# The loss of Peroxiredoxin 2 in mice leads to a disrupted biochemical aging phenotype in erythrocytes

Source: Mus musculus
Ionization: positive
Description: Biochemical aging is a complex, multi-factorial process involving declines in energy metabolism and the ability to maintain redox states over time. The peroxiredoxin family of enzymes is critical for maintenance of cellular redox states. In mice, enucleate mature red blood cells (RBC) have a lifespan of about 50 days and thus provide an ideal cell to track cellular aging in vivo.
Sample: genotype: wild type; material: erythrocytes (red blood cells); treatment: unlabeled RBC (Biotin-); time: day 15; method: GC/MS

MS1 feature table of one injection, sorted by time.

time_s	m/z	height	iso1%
485	118.2	5.8e4	-
485	149.1	1.0e5	-
485	58.1	6.4e4	-
485	281.2	1.3e5	-
487	133.2	1.4e5	-
487	132.3	7.2e4	-
487	305.9	6.6e4	-
487	188.1	2.5e5	14
487	148.2	1.9e5	-
487	132.7	1.7e5	-
487	146.3	1.5e5	-
487	59.1	1.3e5	-
487	117.2	1.3e5	-
487	216.4	1.2e5	-
487	131.1	1.1e5	-
487	129.9	8.7e4	-
487	115.1	8.4e4	-
487	306.3	8.0e4	-
487	189.4	7.9e4	-
487	307.2	7.8e4	-
487	116.1	7.7e4	-
487	99.3	6.1e4	-
487	216.0	1.4e5	-
487	70.1	1.4e5	-
487	117.0	1.3e5	-
487	221.3	1.1e5	-
487	191.0	7.9e4	-
487	128.1	6.1e4	-
488	145.7	7.8e4	-
489	69.0	9.1e4	-
489	154.4	2.5e5	-
489	148.1	2.3e5	-
489	131.0	9.6e4	-
489	149.3	9.2e4	-
489	140.2	6.2e4	-
489	59.1	1.1e5	-
489	257.5	7.2e4	-
489	153.2	7.1e4	-
489	71.2	6.8e4	-
489	58.1	6.8e4	-
